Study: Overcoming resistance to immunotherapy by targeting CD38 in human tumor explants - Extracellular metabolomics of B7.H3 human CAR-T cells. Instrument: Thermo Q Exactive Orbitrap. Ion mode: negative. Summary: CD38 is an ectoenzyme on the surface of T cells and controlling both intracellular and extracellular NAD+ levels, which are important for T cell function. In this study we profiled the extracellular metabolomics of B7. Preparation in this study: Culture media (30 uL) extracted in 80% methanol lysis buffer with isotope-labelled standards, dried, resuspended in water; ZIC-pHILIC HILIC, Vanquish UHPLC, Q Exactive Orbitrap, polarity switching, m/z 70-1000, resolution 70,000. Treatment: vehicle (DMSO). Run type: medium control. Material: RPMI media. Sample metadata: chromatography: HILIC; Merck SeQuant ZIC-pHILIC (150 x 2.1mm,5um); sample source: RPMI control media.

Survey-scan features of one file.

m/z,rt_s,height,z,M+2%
304.048,514,3.3e5,-,-
262.061,516,2.8e6,-,-
315.093,516,2.6e6,-,-
293.068,516,1.8e6,-,-
363.037,516,1.7e6,-,-
386.090,516,1.5e6,-,-
447.061,516,1.1e6,-,-
247.026,516,9.7e5,-,-
477.069,516,6.5e5,-,-
247.063,516,6.1e5,-,-
222.980,516,5.1e5,-,-
369.121,517,1.4e6,-,-
185.009,517,1.3e6,-,-
495.096,517,1.2e6,-,-
84.009,517,9.6e5,-,-
414.085,517,9.2e5,-,-
148.043,517,5.6e5,-,-
189.040,518,1.9e6,-,-
259.046,518,1.6e6,-,-
277.056,518,9.3e5,-,-
511.127,518,8.7e5,-,-
228.993,518,6.7e5,-,-
213.052,518,6.7e5,-,-
189.021,518,5.2e5,-,-
262.056,519,1.8e6,-,-
245.043,519,1.4e6,-,-
279.072,519,1.3e6,-,-
539.122,519,8.0e5,-,-
246.057,519,7.5e5,-,-
449.029,519,6.9e5,-,-
447.031,519,6.5e5,-,-
216.050,519,6.3e5,-,-
203.104,519,5.6e5,-,-
538.126,519,5.5e5,-,-
245.077,520,2.7e6,-,-
280.103,520,2.5e6,-,-
318.010,520,2.0e6,-,-
200.020,520,1.9e6,-,-
130.889,520,1.5e6,-,-
156.030,520,1.4e6,-,-
275.053,520,1.3e6,-,-
282.033,520,1.3e6,-,-
507.055,520,1.1e6,-,-
138.019,520,9.3e5,-,-
217.082,520,8.4e5,-,-
227.067,520,6.0e5,-,-
506.058,520,5.9e5,-,-
248.077,520,5.5e5,-,-
470.082,520,5.2e5,-,-
244.046,520,5.0e5,-,-
192.051,520,5.0e5,-,-
402.085,520,4.8e5,-,-
320.062,521,2.0e6,1,-
261.072,521,1.5e6,-,-
189.051,521,1.2e6,-,-
471.078,521,9.8e5,-,-
154.998,521,9.6e5,-,-
317.062,521,8.4e5,-,-
145.061,521,6.9e5,-,-
132.886,521,5.9e5,-,-
144.038,521,4.1e5,-,-
269.087,522,1.1e6,-,-
217.014,522,7.2e5,-,-
309.045,522,6.7e5,-,-
95.014,522,4.4e5,-,-
128.892,524,1.3e6,-,-
157.036,524,8.6e5,-,-
292.103,524,5.9e5,-,-
126.031,524,5.3e5,-,-
140.035,524,4.7e5,-,-
96.922,524,4.3e5,-,-
185.056,524,4.2e5,-,-
145.018,525,2.3e6,-,-
112.999,525,2.2e6,-,-
217.118,525,5.1e5,-,-
126.019,525,4.2e5,-,-
285.025,526,1.5e6,-,-
128.029,526,9.0e5,-,-
286.911,526,6.1e5,-,-
230.061,526,5.8e5,-,-
210.932,526,5.7e5,-,-
134.046,526,5.4e5,-,-
164.839,526,4.3e5,-,-
142.998,527,2.2e6,-,-
129.055,527,2.0e6,-,-
326.064,527,2.0e6,-,-
196.986,527,1.6e6,-,-
228.064,527,1.5e6,-,-
215.069,527,1.3e6,-,-
233.043,527,1.2e6,-,-
116.035,527,1.2e6,-,-
234.062,527,1.1e6,-,-
222.991,527,9.2e5,-,-
273.072,527,9.0e5,-,-
160.025,527,8.7e5,-,-
332.067,527,7.8e5,-,-
367.069,527,6.9e5,-,-
202.035,527,6.2e5,-,-
291.035,527,6.1e5,-,-
130.957,527,5.7e5,-,-
